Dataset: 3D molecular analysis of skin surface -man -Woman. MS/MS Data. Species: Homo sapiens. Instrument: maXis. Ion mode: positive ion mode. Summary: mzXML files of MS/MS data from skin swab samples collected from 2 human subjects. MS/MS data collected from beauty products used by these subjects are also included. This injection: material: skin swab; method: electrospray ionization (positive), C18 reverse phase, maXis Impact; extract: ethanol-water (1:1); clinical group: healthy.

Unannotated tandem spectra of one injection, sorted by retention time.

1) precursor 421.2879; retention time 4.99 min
133.1102 329
167.0710 348
270.8665 322
361.1198 329
365.1933 445
409.7559 374
419.2287 322
419.2579 361
419.2896 999
421.2900 651

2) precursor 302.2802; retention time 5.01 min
169.1070 587
236.2404 674
246.1373 636
259.0551 524
264.2264 861
266.2442 999
266.2740 562
280.1927 624
284.2565 587
292.2026 612

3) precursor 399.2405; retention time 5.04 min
171.8720 378
211.1323 472
226.2170 409
227.0949 417
270.2415 543
331.1948 362
333.1210 378
338.7351 456
397.2588 472
399.2353 999

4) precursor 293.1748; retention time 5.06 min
135.0554 999
154.0699 597
211.9921 749
215.0984 638
228.8681 846
239.1832 611
256.1162 652
278.2238 805
291.1498 666
291.1633 708

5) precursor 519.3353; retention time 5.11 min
261.1317 720
290.2189 790
341.1681 639
458.1446 615
469.1441 755
498.4990 731
501.2267 615
517.2636 813
517.2936 627
519.3320 999

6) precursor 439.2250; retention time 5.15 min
225.1490 571
248.1208 512
277.0961 386
335.0927 361
384.2008 470
405.2156 470
422.8191 386
423.2694 453
424.2364 361
439.2314 999

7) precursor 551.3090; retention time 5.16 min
146.0346 375
245.2667 335
246.1684 335
275.0821 389
297.1633 329
548.3652 758
549.2538 449
549.3061 932
549.3904 999
549.4326 329

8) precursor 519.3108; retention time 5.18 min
247.1342 719
285.1113 999
329.2055 695
329.2388 719
331.2200 987
334.3025 670
487.3281 683
516.4099 695
517.2825 890
517.3153 901

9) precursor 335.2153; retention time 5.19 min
150.0618 160
158.9449 122
298.2725 149
308.8067 195
316.2908 149
333.0445 179
333.1709 233
333.2029 130
333.3134 175
335.2183 999

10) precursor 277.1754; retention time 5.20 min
123.0811 684
151.1121 589
167.0760 643
171.1499 670
248.0236 589
257.2480 999
260.0296 657
261.1831 752
262.0781 698
275.1147 575

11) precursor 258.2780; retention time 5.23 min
117.1138 382
136.8886 71
145.1219 279
163.0774 240
188.9250 207
195.2139 213
201.1877 153
239.0289 175
258.2778 999

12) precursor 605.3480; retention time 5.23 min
144.9326 521
223.1379 648
249.0808 510
365.1319 808
408.0688 638
490.2583 563
580.2015 574
603.2631 553
603.3417 893
603.3801 999

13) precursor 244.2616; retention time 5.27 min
133.1009 95
135.0517 93
153.0289 93
208.0978 107
209.1039 102
219.1689 83
226.1779 117
227.2117 127
242.0232 83
244.2640 999

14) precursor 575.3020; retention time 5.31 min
125.1010 658
171.1397 791
213.1217 558
227.1248 999
387.1973 916
401.2158 724
415.2290 624
539.2814 958
540.2833 974
557.3014 866

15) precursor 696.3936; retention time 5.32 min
102.0890 408
167.0659 416
480.1714 433
490.7838 425
500.6926 425
693.3424 741
693.3647 441
693.3772 616
694.4141 483
696.3990 999

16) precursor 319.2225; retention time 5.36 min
95.9188 428
111.0788 452
151.1122 547
182.2043 357
190.9414 309
222.1107 416
301.1671 345
302.1834 416
317.2014 440
319.2238 999

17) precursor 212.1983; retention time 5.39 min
137.0985 421
149.0639 519
158.9350 372
193.1341 323
194.0923 294
210.1472 186
212.2019 999

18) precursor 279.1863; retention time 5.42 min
209.1587 340
237.1435 340
251.0797 330
260.1356 288
261.1831 422
261.2185 402
262.1522 288
274.1519 474
277.1385 999
277.1740 937

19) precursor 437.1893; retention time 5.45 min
110.8776 634
153.0956 677
193.1232 548
216.1331 462
233.1608 451
257.0218 559
303.0492 440
357.1595 451
435.2721 999
437.1924 677

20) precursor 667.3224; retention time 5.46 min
137.0939 637
139.8482 999
147.1119 724
163.0768 695
200.0914 695
263.0717 724
289.1080 637
420.9186 811
507.9244 666
665.3566 898

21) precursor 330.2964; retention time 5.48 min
106.0604 210
203.9159 210
211.2009 207
216.0248 195
263.7145 195
265.2682 240
275.0163 188
293.8380 237
294.2776 999
295.2775 406

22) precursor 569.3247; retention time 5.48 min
168.8899 784
197.0428 861
217.1379 784
235.1526 799
335.0129 937
465.5474 815
475.2340 861
535.3190 861
550.5674 999
567.3758 876

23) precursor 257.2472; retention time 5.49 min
98.9779 230
176.1305 252
196.0912 307
211.0717 225
216.0804 258
218.2332 274
238.0795 247
239.1248 258
239.2325 252
257.2497 999

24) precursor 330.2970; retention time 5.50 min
96.0944 91
158.9702 78
189.1169 75
206.1560 76
264.2653 160
282.0883 86
291.9373 75
294.2778 999
295.2756 267
312.2878 316

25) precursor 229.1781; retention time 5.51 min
145.0862 520
151.1772 123
164.7982 137
226.0914 766
227.1180 615
229.1756 999

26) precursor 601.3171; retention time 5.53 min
123.0811 500
175.0779 490
175.8477 471
227.1285 643
306.1020 538
397.2354 480
413.2118 999
457.2834 480
583.3114 759
584.3237 913

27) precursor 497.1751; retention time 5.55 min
126.1181 247
198.1028 243
246.0902 252
271.1514 219
399.2519 219
415.2288 205
453.8417 219
494.3152 243
495.2726 228
497.1808 999

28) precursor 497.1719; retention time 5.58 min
93.0729 197
110.9760 210
163.0487 201
252.0774 201
305.0862 218
325.2417 214
330.1091 197
334.1280 210
457.1468 231
497.1749 999

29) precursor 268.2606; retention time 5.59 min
109.0969 277
145.0118 266
149.1001 358
175.0068 335
194.0367 248
196.1245 254
211.0888 294
247.0841 277
266.1439 335
268.2604 999

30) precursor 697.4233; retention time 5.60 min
121.0646 320
192.9570 333
196.0938 360
405.1151 469
446.3299 394
449.2529 326
453.2186 347
509.3300 550
509.5354 380
697.4230 999

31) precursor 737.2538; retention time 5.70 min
184.0818 442
223.1859 491
309.1779 434
437.1946 549
475.2774 410
484.7442 434
597.3005 426
667.8664 418
735.3881 483
737.2570 999

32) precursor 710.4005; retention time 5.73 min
177.0507 471
367.3038 298
451.6611 303
516.8039 283
575.9506 293
666.7812 298
685.8494 298
702.4142 264
707.3761 317
710.4069 999

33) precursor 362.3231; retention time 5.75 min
187.1513 456
222.9570 508
226.9451 422
250.0844 456
278.1044 542
303.2050 422
307.2979 500
335.2351 517
344.3164 999
362.3234 551

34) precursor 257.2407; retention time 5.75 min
104.0876 788
167.1508 999
173.1347 769
214.2527 711
237.1835 884
240.1692 730
242.1505 980
250.8696 673
255.1489 673
255.1712 769

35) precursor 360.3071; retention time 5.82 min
162.0338 95
201.1373 83
213.1239 82
237.1866 85
254.8025 80
255.2322 120
305.0968 95
317.1590 85
326.9311 90
360.3093 999

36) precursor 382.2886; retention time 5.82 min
95.0883 211
126.8390 172
257.1394 185
268.0894 180
317.9145 189
327.2478 224
334.9108 251
354.2353 176
376.1757 198
382.2915 999

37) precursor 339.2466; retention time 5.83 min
109.0700 383
170.8377 340
211.0948 319
228.2753 390
300.1752 404
306.2661 347
336.3730 319
337.1043 999
337.1912 369
339.2459 680

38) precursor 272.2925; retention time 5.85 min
128.0635 257
130.0509 293
144.9735 385
215.1859 385
225.1883 559
225.2182 568
255.2380 330
270.3177 999
270.7649 238

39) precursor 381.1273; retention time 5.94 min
240.9872 236
247.1625 222
317.8292 236
319.1967 208
342.0179 222
343.1259 222
343.6800 194
370.8825 208
379.2366 296
381.1306 999

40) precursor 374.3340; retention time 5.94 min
120.1030 246
231.2711 212
255.1011 236
255.2312 999
256.2346 197
286.8853 197
307.2036 207
315.1346 295
372.2400 197
372.3116 187

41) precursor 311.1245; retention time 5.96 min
139.1076 221
142.9417 271
143.0841 226
155.1091 202
195.1001 192
248.1898 280
266.0790 207
291.1317 315
293.2103 521
311.1248 999

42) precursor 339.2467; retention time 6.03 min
195.1307 103
215.0661 93
216.0392 114
229.1481 95
299.1580 139
300.2109 105
316.6627 101
337.1068 999
337.3006 118
339.2492 630

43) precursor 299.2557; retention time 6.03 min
91.0524 348
129.0926 348
190.2434 469
208.2156 330
219.2161 400
221.2216 339
223.2154 391
239.2397 400
257.2449 999
282.2742 513

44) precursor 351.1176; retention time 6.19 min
151.0093 90
153.0265 125
223.1380 90
238.1037 85
239.1275 112
275.1975 105
306.3388 97
321.1980 120
349.1929 102
351.1188 999

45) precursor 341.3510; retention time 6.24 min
111.0786 153
121.0689 235
122.0937 175
215.1506 157
254.8910 235
287.0569 179
313.1657 164
329.7254 231
339.1047 183
341.3526 999

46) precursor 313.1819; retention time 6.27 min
105.0318 434
106.0460 519
113.1312 349
149.0565 386
150.0594 377
201.1116 349
248.1552 386
279.2238 330
293.2238 396
313.1794 999

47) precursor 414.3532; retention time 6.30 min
109.0740 727
295.2627 999
296.2735 727
304.2555 469
314.7280 654
345.1940 481
357.1547 777
366.1938 641
369.1836 641
371.2079 801

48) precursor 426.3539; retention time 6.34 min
95.0825 132
148.8284 130
268.2458 142
307.2673 183
308.2612 123
308.2918 287
314.1038 120
322.3085 320
357.1460 200
426.3539 999

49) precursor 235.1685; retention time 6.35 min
86.1214 79
115.9558 539
145.0982 777
150.0010 79
179.1092 857
233.0849 555
235.1677 999

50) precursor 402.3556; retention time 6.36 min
97.0293 122
128.8531 147
145.0519 131
190.0761 124
239.2391 224
266.1474 120
283.2674 579
284.2614 165
400.3325 136
402.3565 999

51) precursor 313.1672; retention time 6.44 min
92.0255 253
135.0432 999
136.0472 276
149.0588 247
162.0974 247
179.0692 276
199.0509 258
249.8639 270
285.1516 247
311.2671 344

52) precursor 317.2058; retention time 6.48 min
83.1035 204
105.0360 217
154.1341 161
185.1337 230
220.1809 221
280.2393 187
281.8576 187
292.6824 174
315.3538 191
317.2060 999

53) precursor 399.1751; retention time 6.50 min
111.1185 87
163.0752 289
165.0804 90
187.1184 92
209.1903 83
283.2690 280
358.2167 87
359.1855 81
363.2330 81
399.1751 999

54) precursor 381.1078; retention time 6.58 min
83.9547 491
163.0766 613
177.0242 824
215.1391 491
218.8994 88
357.2117 718
359.2233 456
365.1436 999

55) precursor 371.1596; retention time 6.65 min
155.0967 130
183.1404 132
281.2429 106
283.2691 116
295.0569 123
317.1658 132
328.1991 139
346.2151 151
369.1709 180
371.1607 999

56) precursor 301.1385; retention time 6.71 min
121.0120 113
137.0051 120
151.1487 93
221.0883 109
247.0746 93
263.1617 95
263.2488 131
285.2826 126
298.2792 106
301.1407 999

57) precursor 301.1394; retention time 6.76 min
122.9773 269
123.1120 269
202.9874 276
203.9242 289
206.1215 255
253.0420 282
258.2502 358
276.1956 262
285.2828 276
301.1394 999

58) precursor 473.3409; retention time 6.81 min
175.1147 370
261.1316 324
261.1698 291
263.1327 324
326.1287 331
349.0619 298
374.8022 364
435.2482 364
471.3398 483
473.3442 999

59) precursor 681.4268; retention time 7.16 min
122.0300 223
176.7911 192
389.1945 192
578.0007 215
644.4444 207
677.4670 196
678.4998 234
679.3737 219
679.4565 238
681.4244 999

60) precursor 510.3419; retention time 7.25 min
169.1951 58
195.1170 59
296.7864 61
311.2922 568
312.2945 102
313.2924 58
430.3011 53
430.3895 92
475.3028 55
510.3449 999
